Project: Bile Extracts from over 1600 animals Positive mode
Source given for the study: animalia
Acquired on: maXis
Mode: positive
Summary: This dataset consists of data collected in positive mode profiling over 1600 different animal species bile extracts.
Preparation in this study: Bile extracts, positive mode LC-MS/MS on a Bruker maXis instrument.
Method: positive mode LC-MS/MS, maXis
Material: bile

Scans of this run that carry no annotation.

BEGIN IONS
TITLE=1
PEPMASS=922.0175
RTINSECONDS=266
227.1331 6
337.2374 7
462.2654 49
463.2325 8
463.2639 21
480.2654 22
481.2900 11
498.2906 9
518.3037 11
922.0100 100
END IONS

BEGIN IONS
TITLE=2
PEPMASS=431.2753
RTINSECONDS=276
119.0884 3
146.1105 3
201.1691 3
241.1722 3
247.1810 3
355.2501 4
356.2699 3
411.2226 3
429.2319 5
431.2755 100
END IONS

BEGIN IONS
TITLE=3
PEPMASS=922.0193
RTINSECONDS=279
429.2620 7
462.2740 6
480.2810 4
516.3297 100
517.3300 35
518.3244 5
922.0093 23
END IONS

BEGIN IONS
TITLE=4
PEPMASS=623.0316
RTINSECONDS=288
393.9695 18
413.9767 15
415.9695 14
455.9869 19
475.9953 20
477.9898 41
540.0052 92
541.0056 12
558.0165 35
623.0302 100
END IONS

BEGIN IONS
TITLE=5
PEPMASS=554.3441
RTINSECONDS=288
136.0757 8
147.1159 10
253.1953 10
337.2196 8
337.2609 13
457.3275 34
458.3377 11
475.3403 100
476.3405 35
477.3390 12
END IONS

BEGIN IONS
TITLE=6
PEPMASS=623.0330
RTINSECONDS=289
393.9708 24
413.9779 17
415.9709 16
455.9843 20
475.9938 27
477.9914 41
540.0051 100
541.0101 14
558.0163 32
623.0310 91
END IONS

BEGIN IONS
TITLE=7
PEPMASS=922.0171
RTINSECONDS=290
462.2389 4
462.2793 4
464.2977 4
515.1786 5
544.2651 9
577.2711 4
578.2665 4
598.3052 4
882.0777 4
922.0128 100
END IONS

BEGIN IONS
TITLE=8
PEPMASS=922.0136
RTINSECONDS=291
99.0496 5
184.0790 6
201.1577 5
219.1323 5
283.0525 5
405.3550 8
423.3602 16
581.3729 5
853.3430 5
922.0137 100
END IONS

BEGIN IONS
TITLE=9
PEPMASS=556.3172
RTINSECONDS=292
255.2080 13
377.2805 18
457.2865 26
457.3288 100
458.3290 30
475.2742 14
475.3367 92
476.3355 28
502.3009 36
503.3002 13
END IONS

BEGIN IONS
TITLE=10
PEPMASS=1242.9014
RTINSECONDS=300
355.2611 27
373.2719 67
374.2764 17
391.2831 10
426.3193 100
427.3228 27
431.2748 49
817.5834 60
818.5859 32
839.5666 31
END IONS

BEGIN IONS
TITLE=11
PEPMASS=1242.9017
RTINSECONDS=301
355.2611 24
373.2716 87
374.2799 20
391.2808 11
426.3192 100
427.3235 31
431.2773 71
817.5753 46
818.5956 26
839.5629 29
END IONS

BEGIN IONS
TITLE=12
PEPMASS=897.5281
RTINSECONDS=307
355.2643 5
431.2523 14
431.2761 17
432.2788 9
453.2318 6
453.2700 10
489.2352 100
490.2416 24
491.2398 20
506.2792 6
END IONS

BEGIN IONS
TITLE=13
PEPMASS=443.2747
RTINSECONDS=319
147.1185 6
166.0556 4
213.1240 4
271.2037 5
282.2224 4
317.2154 4
327.2257 4
353.2463 4
397.2469 4
443.2750 100
END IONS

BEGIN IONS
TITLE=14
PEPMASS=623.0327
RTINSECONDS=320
393.9713 22
413.9755 17
415.9759 19
455.9880 18
475.9936 26
477.9896 42
540.0052 100
541.0084 12
558.0189 33
623.0327 99
END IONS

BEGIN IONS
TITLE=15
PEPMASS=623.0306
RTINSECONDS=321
393.9708 29
413.9739 20
415.9708 15
455.9850 16
475.9901 26
477.9890 46
540.0049 100
541.0096 13
558.0147 40
623.0355 93
END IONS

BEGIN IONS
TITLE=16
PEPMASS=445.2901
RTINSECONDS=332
115.0845 7
119.0876 6
255.0496 5
277.1423 7
295.0118 6
429.2221 7
443.2767 18
445.2910 100
END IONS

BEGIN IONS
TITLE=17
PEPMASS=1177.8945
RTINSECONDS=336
357.2790 100
358.2821 28
375.2923 11
376.2969 4
END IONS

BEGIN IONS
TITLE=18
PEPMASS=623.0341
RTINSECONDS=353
331.9541 14
393.9694 24
413.9789 19
455.9830 21
475.9939 23
477.9871 41
540.0065 100
541.0115 12
558.0150 31
623.0322 89
END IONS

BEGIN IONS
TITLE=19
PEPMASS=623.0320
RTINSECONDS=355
393.9712 29
413.9778 12
415.9718 14
455.9857 21
475.9951 22
477.9904 38
540.0080 100
541.0082 13
558.0175 30
623.0326 91
END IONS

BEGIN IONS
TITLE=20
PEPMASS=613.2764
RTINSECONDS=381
301.1396 28
335.1230 100
336.1277 23
END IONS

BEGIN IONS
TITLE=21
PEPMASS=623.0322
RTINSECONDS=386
331.9538 14
393.9711 24
413.9716 18
415.9730 17
455.9850 19
475.9922 21
477.9928 36
540.0071 100
558.0201 28
623.0303 96
END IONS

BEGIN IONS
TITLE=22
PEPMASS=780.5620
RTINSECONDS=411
146.9837 18
184.0355 10
184.0741 100
244.9725 5
492.8250 5
575.5018 5
597.4810 10
721.4859 12
722.4608 5
723.4769 5
END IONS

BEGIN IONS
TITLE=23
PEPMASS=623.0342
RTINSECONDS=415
331.9516 16
393.9680 23
413.9757 23
415.9698 25
455.9873 25
475.9926 22
477.9891 49
540.0049 100
558.0148 43
623.0297 100
END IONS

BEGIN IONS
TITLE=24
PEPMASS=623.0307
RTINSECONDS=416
331.9553 17
393.9676 21
413.9744 14
415.9695 15
455.9836 21
475.9917 22
477.9923 36
540.0061 100
558.0157 28
623.0323 78
END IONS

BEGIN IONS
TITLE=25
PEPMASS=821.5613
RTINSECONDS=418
135.0000 6
146.9833 4
184.0742 19
185.0728 4
282.2773 4
323.2047 4
356.2671 4
413.2679 5
431.2852 4
821.5529 100
END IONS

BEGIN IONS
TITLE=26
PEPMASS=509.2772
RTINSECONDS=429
184.0773 5
264.0438 3
331.2055 3
363.2540 3
373.1975 15
374.2162 6
453.2157 10
454.1985 5
454.2399 4
509.2760 100
END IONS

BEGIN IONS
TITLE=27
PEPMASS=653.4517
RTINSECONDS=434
325.2119 26
326.2175 6
349.2107 100
350.2159 22
351.2218 5
353.2630 5
373.2101 12
374.2063 5
END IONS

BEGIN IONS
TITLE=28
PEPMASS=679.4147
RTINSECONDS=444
146.9904 6
184.0725 32
200.9513 13
213.1743 5
259.1383 6
270.9773 6
336.9250 7
677.4255 8
677.4694 6
679.4188 100
END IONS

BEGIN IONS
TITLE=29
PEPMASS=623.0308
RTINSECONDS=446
393.9734 30
413.9739 13
415.9736 17
455.9846 25
475.9948 23
477.9896 56
540.0048 100
541.0193 17
558.0157 33
623.0329 88
END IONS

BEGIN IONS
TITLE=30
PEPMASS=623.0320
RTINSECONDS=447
331.9531 18
393.9680 26
413.9763 20
415.9748 20
455.9883 20
475.9968 19
477.9944 46
540.0031 100
558.0134 41
623.0332 79
END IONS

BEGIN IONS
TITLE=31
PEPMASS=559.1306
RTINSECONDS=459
138.0905 3
167.0351 3
223.0553 5
225.0410 3
227.0216 3
227.0439 3
285.0129 4
357.0641 4
359.2399 3
559.1299 100
END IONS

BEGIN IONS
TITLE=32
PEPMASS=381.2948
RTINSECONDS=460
96.0198 5
98.9832 6
167.0299 5
184.0722 19
198.1417 5
264.2678 9
341.2292 6
343.3216 5
381.2941 100
END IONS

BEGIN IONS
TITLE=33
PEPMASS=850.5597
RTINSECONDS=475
146.9828 93
184.0742 26
577.5142 25
599.5051 57
723.4908 51
724.5089 25
782.5653 100
783.4975 14
783.5712 20
784.5838 17
END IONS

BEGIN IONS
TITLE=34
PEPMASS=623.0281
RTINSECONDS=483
331.9565 16
351.9577 17
393.9673 23
455.9875 23
475.9962 35
477.9851 42
540.0048 100
541.0074 16
558.0144 40
623.0280 86
END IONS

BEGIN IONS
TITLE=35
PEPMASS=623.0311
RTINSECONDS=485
289.9449 20
331.9527 16
393.9745 23
413.9759 18
455.9926 17
475.9924 17
477.9861 41
540.0029 100
558.0196 34
623.0300 92
END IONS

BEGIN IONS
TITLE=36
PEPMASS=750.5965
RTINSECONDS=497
184.0749 23
301.1437 13
413.1801 7
413.2642 100
414.2638 16
570.4975 4
END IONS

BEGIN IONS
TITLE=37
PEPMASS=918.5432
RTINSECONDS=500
146.9573 15
146.9822 63
259.1643 30
260.1756 14
599.5002 41
723.4904 54
724.5031 19
782.5712 100
783.5629 51
784.5827 16
END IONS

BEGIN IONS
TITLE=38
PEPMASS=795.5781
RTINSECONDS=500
146.9786 22
184.0738 100
185.0802 10
265.2518 8
599.5048 9
600.5111 7
724.4980 14
749.5132 10
782.5466 31
783.5806 12
END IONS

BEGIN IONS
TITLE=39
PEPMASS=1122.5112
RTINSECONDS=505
146.9773 14
599.4980 16
723.4954 18
724.4611 9
724.5091 9
782.5695 100
783.5810 32
784.5808 8
808.6089 8
850.5041 8
END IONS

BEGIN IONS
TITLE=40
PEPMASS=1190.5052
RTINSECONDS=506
146.9801 12
184.0771 23
723.4981 22
782.4635 16
782.5609 100
783.5485 33
784.5684 12
808.5934 12
850.5493 20
851.5424 10
END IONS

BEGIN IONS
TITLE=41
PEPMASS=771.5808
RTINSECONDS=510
146.9855 12
184.0743 100
185.0764 5
226.9531 7
723.4664 6
760.5897 11
END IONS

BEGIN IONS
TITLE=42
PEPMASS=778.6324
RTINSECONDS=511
146.9833 100
184.0753 9
441.2969 18
442.2975 5
467.2548 6
577.5189 34
599.4982 58
600.5004 7
723.4969 41
724.4921 6
END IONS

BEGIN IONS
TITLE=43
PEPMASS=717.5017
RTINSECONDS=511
184.0763 45
200.9349 9
264.2634 7
310.9357 13
413.2676 100
414.2263 7
414.2754 19
415.2766 7
431.2569 9
431.2906 9
END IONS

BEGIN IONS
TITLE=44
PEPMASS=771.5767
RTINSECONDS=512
146.9843 12
184.0738 100
185.0784 4
226.9532 14
430.9192 4
760.5767 8
END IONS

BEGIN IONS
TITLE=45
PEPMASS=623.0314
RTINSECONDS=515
331.9521 15
351.9494 13
393.9642 17
413.9827 28
415.9728 17
475.9997 14
477.9883 44
540.0052 99
558.0210 29
623.0341 100
END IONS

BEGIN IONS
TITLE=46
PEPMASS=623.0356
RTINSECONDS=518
331.9550 17
393.9653 31
413.9692 17
455.9830 23
475.9940 26
477.9899 45
540.0015 100
541.0021 15
558.0201 30
623.0378 98
END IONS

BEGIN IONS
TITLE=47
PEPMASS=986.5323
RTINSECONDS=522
146.9840 30
200.9566 9
226.9520 20
378.9208 9
599.5040 30
723.5000 40
782.5692 100
783.5281 25
783.5784 38
784.5920 9
END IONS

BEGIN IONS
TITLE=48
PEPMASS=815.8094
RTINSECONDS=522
146.9848 9
184.0748 100
185.0738 12
200.9582 8
417.3669 11
419.3710 20
419.4005 34
420.3831 13
420.4154 8
782.5605 11
END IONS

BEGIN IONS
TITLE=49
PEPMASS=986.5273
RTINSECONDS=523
135.0057 10
146.9835 34
226.9482 18
577.4982 9
599.5105 23
600.4816 10
723.4928 31
724.4919 10
782.5634 100
783.5750 39
END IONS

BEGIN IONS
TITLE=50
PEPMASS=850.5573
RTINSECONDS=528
146.9826 94
226.9479 17
577.5257 35
599.4937 50
600.5053 17
723.4818 53
724.4984 17
782.5667 100
783.5588 44
784.5628 19
END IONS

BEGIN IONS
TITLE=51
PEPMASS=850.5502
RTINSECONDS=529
146.9814 100
577.5147 25
578.5098 16
599.4973 35
600.5127 16
723.4930 31
724.5052 24
782.5620 86
783.5600 36
783.5801 39
END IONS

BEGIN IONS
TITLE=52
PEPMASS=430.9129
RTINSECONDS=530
149.0934 7
158.9669 100
159.9663 11
163.1025 9
165.0890 29
166.0972 7
226.9530 60
294.9378 8
429.3096 8
429.3678 12
END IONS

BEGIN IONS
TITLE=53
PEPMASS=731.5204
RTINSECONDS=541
158.9696 15
184.0760 100
190.9282 13
200.9550 27
218.9259 9
226.9552 33
427.2204 20
427.2782 71
428.2815 36
731.5309 30
END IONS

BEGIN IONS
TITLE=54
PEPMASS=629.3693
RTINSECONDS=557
158.9672 83
200.9468 77
216.9287 33
218.9037 47
226.9448 49
325.2097 66
347.1888 33
349.2028 100
350.2174 43
627.5182 46
END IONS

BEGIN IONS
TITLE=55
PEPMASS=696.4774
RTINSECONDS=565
135.0068 5
158.9560 10
200.9547 9
216.9178 9
218.9238 23
226.9492 30
373.1908 5
560.5027 100
561.5106 31
562.5107 8
END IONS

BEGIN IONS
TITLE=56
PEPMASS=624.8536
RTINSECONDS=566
200.9549 7
216.9224 13
226.9528 21
393.9707 11
413.9703 7
540.0156 11
560.5022 23
621.9446 11
622.0272 100
623.0346 19
END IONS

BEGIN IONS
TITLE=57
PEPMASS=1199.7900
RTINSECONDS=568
216.9249 2
225.0491 2
226.9614 3
337.8266 1
355.0694 3
675.2393 1
721.4884 1
731.4290 1
1197.7690 11
1199.7754 100
END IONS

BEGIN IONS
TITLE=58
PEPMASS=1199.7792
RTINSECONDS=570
200.9486 2
226.9490 4
420.8833 2
556.8848 2
658.7925 1
731.2932 2
782.5540 2
1197.5338 2
1197.7720 9
1199.7791 100
END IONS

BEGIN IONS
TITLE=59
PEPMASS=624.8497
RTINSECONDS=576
158.9651 8
216.9239 25
218.9202 14
226.9533 40
475.9908 10
477.9897 11
539.9853 9
622.0286 100
622.9883 9
623.0325 12
END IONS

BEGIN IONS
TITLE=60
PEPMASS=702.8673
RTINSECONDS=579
158.9661 27
162.0544 6
200.9447 5
226.9505 100
294.9394 7
362.9331 13
END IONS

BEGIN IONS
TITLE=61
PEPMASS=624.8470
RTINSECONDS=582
158.9635 29
200.9511 13
216.9216 28
226.9537 29
311.2939 11
340.3489 9
477.9888 11
540.0027 24
622.0305 100
623.0281 19
END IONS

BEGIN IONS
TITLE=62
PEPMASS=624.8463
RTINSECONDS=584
158.9671 21
200.9543 9
216.9223 20
218.9167 7
226.9504 31
393.9643 9
540.0076 18
622.0286 100
623.0101 18
623.0371 18
END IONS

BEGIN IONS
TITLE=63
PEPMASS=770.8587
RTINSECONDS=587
158.9656 20
200.9542 12
226.9077 6
226.9531 100
294.9473 9
362.9205 14
430.9132 6
END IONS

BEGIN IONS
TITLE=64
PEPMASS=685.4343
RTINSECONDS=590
685.4351 100
END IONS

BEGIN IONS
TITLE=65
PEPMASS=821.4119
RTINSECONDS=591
226.9463 4
685.4341 100
686.4380 44
687.4361 11
END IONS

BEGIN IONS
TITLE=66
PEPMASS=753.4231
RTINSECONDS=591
685.2886 9
685.4366 100
686.2934 5
686.4383 56
687.4335 10
688.4345 5
END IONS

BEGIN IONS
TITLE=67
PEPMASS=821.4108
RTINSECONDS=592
216.9184 7
226.9502 6
282.2766 6
638.6122 4
685.2464 5
685.4379 100
686.3288 4
686.4414 47
687.4515 11
END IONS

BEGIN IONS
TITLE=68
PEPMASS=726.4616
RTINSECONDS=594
685.4340 100
686.4360 45
687.4362 10
END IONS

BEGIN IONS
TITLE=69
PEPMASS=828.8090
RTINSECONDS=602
158.9683 13
200.9545 23
216.9272 40
226.9529 100
284.9068 6
294.9232 10
352.8917 20
404.9192 9
420.8666 7
422.8671 6
END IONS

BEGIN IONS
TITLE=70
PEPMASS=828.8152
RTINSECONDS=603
158.9676 13
200.9530 13
216.9240 41
218.9275 13
226.9518 100
284.9100 9
352.8983 13
362.9261 9
420.8840 12
488.8690 9
END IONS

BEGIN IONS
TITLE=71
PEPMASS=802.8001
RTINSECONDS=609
158.9695 28
200.9322 11
200.9552 28
226.9135 11
226.9535 100
264.2676 16
294.9387 15
326.8987 10
362.9261 17
394.8782 12
END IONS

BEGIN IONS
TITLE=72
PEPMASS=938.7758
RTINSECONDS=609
158.9603 14
200.9549 20
216.9279 9
226.9506 100
270.9640 13
336.9446 9
362.9037 20
362.9361 17
394.8817 9
430.9060 14
END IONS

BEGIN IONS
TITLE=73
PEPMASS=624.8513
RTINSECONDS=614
158.9653 22
200.9463 6
216.9208 24
218.9119 7
226.9518 34
477.9810 11
540.0023 11
558.0190 9
622.0271 100
623.0367 20
END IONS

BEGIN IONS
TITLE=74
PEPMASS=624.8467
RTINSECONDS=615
158.9649 29
200.9497 10
216.9214 37
226.9494 61
340.3607 11
475.9914 11
539.9717 10
621.9397 15
622.0292 100
623.0279 24
END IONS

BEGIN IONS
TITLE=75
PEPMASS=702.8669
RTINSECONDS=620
158.9647 32
226.9006 4
226.9514 100
294.9400 10
362.9253 11
END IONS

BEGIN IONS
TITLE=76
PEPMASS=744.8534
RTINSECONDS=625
134.9995 11
200.9530 100
201.9551 7
226.9501 34
270.9773 23
327.2273 6
336.9242 33
447.9108 6
678.6028 36
679.5810 10
END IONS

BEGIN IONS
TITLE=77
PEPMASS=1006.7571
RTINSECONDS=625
158.9619 10
226.9499 100
270.9724 11
336.9258 11
352.8998 14
362.9294 29
394.8750 10
430.8960 19
556.8546 10
1002.6652 11
END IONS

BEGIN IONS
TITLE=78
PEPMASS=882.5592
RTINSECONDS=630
158.9638 49
200.9472 20
216.9273 9
226.9498 100
270.9717 24
336.9349 21
404.9111 12
474.9375 9
678.5448 11
678.6003 26
END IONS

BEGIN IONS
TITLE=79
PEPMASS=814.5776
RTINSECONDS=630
200.9540 37
216.9275 8
226.9475 21
264.2675 9
270.9781 37
336.9279 16
404.9245 10
678.4991 10
678.5968 100
679.5992 44
END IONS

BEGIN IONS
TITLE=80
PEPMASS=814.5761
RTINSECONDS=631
135.0060 8
158.9668 13
200.9527 49
216.9260 12
226.9481 26
270.9768 27
294.9406 8
336.9188 19
678.5948 100
679.6014 29
END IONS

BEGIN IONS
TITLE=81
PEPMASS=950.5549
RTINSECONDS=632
158.9651 13
226.9518 100
294.9370 20
336.9301 8
404.9189 8
472.9061 8
474.9422 6
540.8998 7
678.5831 9
679.6150 12
END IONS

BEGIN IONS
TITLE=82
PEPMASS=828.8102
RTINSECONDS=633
158.9662 15
200.9543 7
216.9220 32
218.9194 8
226.9512 100
336.9328 8
352.9035 21
354.8900 7
362.9198 14
420.8818 11
END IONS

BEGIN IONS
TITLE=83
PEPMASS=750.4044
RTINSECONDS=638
226.9561 13
270.9731 6
616.5534 9
617.5715 8
678.5846 6
709.3817 100
710.2631 6
710.3864 49
711.3725 46
712.3901 16
END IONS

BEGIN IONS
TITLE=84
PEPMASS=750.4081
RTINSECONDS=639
216.9217 5
226.9555 7
270.9800 5
616.5673 7
709.2161 6
709.3807 100
710.3846 41
711.2457 4
711.3760 52
712.3867 20
END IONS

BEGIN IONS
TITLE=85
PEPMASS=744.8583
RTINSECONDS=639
135.0057 9
158.9649 19
200.9543 100
216.9227 8
226.9537 22
270.9772 25
336.9234 22
404.9171 10
678.6050 41
679.6036 19
END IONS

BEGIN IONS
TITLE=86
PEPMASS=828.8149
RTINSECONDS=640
158.9631 19
200.9579 9
216.9222 62
226.9512 100
270.9742 11
352.8987 20
362.9182 18
420.8868 21
422.8780 9
430.9117 11
END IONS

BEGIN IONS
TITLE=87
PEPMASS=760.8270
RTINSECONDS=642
158.9634 24
184.0746 100
185.0728 6
200.9269 6
200.9534 13
216.9197 30
218.9197 10
226.9496 56
352.8948 8
354.8843 6
END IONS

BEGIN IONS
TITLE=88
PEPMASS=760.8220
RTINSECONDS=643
158.9684 9
184.0322 5
184.0753 100
185.0810 7
200.9490 6
216.9248 20
218.9234 8
226.9525 46
354.9052 6
420.8852 10
END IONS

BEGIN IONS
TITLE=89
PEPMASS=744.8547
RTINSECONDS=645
135.0016 26
158.9641 9
200.9549 100
226.9523 34
269.9955 7
270.9777 35
336.9279 17
404.9102 12
472.9149 7
678.6069 16
END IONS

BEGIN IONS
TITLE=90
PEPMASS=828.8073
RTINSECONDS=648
158.9657 22
200.9398 10
216.9261 24
218.9252 14
226.9515 100
352.8994 19
354.8854 13
362.9284 10
420.8781 16
430.9242 15
END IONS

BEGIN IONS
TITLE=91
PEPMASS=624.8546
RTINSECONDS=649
158.9702 29
200.9505 23
216.9221 52
218.9231 19
226.9545 51
455.9909 12
477.9949 14
621.9416 17
622.0333 100
623.0442 18
END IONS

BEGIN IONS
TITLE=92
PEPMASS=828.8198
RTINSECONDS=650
158.9652 11
200.9512 24
216.9239 38
218.9212 10
226.9520 100
294.9384 11
352.8954 21
354.8937 7
420.8877 18
430.9055 20
END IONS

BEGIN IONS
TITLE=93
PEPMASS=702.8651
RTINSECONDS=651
158.9651 34
226.9524 100
294.9351 7
362.9251 11
END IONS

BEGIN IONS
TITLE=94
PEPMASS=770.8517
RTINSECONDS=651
158.9648 21
226.9510 100
227.9517 6
294.9344 7
362.9247 16
430.9082 10
END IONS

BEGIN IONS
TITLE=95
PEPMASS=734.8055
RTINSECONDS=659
135.0038 7
158.9643 27
200.9566 10
226.9067 14
226.9527 100
270.9801 6
362.9299 13
430.9005 10
663.5938 9
664.6066 6
END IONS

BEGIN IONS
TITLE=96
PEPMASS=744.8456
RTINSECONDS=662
135.0043 30
158.9587 13
200.9527 100
216.9224 8
226.9519 49
270.9781 63
271.9734 8
336.9283 25
404.9188 16
474.9229 8
END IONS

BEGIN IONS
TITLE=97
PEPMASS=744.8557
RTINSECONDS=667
135.0043 41
158.9574 14
200.9537 100
201.9465 9
226.9500 32
270.9754 45
303.0614 6
336.9223 25
404.9102 10
408.9765 8
END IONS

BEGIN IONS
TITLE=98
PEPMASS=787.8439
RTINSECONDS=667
135.0060 10
158.9680 17
176.0640 14
184.0751 54
226.9522 100
243.9410 17
244.9798 11
270.9766 10
312.0391 11
362.8958 11
END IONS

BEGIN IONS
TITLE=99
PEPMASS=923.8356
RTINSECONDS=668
158.9694 17
200.9526 10
226.9540 100
243.9298 9
243.9469 11
312.0468 9
362.8951 14
362.9261 18
430.9084 9
447.9029 13
END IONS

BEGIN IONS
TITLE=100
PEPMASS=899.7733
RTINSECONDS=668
158.9681 18
200.9531 21
216.9242 22
226.9516 100
227.9554 14
270.9705 15
362.9098 12
420.8868 14
430.8856 10
899.7841 29
END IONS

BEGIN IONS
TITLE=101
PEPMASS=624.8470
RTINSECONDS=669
149.0228 5
158.9611 16
200.9476 8
216.9215 21
226.9542 30
311.2826 5
477.9610 7
540.0118 14
622.0252 100
623.0233 20
END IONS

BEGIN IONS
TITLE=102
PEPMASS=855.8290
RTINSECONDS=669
158.9694 26
175.0345 11
226.9489 100
243.9451 21
294.9414 9
310.9328 11
314.9925 10
362.9241 14
379.9156 9
430.9175 19
END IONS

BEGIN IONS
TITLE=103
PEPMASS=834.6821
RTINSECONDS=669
158.9660 17
226.9518 100
270.9727 4
294.9352 10
362.9198 23
430.9128 8
834.6801 6
END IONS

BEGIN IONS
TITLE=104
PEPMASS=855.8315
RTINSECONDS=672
158.9532 11
200.9490 11
226.9516 100
227.9458 14
243.9456 18
294.9428 14
312.0400 19
362.9166 15
430.9165 16
447.9124 14
END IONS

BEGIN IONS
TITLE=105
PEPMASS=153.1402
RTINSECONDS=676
96.0834 12
109.0723 8
111.0952 6
125.1085 21
134.0795 6
153.1404 100
END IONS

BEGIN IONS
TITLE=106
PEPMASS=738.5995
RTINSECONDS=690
158.9664 11
200.9515 7
226.9505 53
270.9784 8
362.9203 8
670.6068 100
671.5280 10
671.6206 34
672.6161 9
674.6054 16
END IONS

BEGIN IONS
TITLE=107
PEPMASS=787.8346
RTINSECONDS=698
158.9693 26
176.0729 11
184.0766 43
200.9554 11
226.9072 11
226.9518 100
243.9368 21
270.9855 13
294.9395 9
312.0446 12
END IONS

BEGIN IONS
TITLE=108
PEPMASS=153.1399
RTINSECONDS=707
96.0848 13
98.0845 4
111.0953 10
153.1424 100
END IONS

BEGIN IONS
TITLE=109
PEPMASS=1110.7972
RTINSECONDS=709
158.9642 15
226.9515 76
294.9370 21
362.9245 47
430.8560 16
430.9119 100
498.9003 39
566.8829 17
634.8894 25
702.8553 17
END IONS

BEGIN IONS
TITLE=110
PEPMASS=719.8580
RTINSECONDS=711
135.0054 12
158.9668 21
176.0691 15
226.9213 20
226.9544 100
243.9420 32
244.9722 10
294.9368 9
312.0432 10
362.9060 9
END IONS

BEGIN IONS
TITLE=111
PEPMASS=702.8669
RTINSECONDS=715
158.9660 27
226.9525 100
294.9360 7
362.9287 11
END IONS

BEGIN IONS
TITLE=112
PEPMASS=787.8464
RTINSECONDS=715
158.9619 20
159.9697 8
184.0711 27
200.9552 9
226.8875 8
226.9539 100
243.9348 26
270.9670 8
294.9334 14
362.9308 15
END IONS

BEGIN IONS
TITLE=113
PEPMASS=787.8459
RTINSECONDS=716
158.9635 20
184.0765 32
200.9585 11
226.9526 100
243.9458 35
294.9314 16
312.0408 12
362.9201 16
379.8993 12
430.9108 9
END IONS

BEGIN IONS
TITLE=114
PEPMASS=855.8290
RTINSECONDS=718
107.9718 7
158.9631 10
226.9505 100
227.9586 7
243.9430 16
294.9426 15
310.9964 7
362.9241 15
379.9183 12
430.9198 10
END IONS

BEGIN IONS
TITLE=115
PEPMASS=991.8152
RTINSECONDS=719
158.9712 17
226.9532 100
243.9488 10
312.0408 10
362.9224 30
379.9185 11
430.8910 11
430.9190 21
447.9073 15
515.9080 9
END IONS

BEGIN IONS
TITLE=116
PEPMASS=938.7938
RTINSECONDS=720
158.9613 24
200.9478 7
226.9490 100
243.9492 6
270.9815 7
294.9323 13
362.9250 27
430.9075 18
498.8909 9
566.8840 7
END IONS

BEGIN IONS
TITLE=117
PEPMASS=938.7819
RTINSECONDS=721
158.9637 16
200.9583 8
226.9519 100
227.9505 7
270.9847 7
294.9322 11
362.8633 7
362.9208 31
430.9204 10
498.9084 12
END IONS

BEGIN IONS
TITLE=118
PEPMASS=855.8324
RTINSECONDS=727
158.9669 15
200.9568 11
226.9520 100
228.9556 8
243.9367 23
294.9385 8
362.9174 13
379.9131 7
447.8850 6
447.9106 7
END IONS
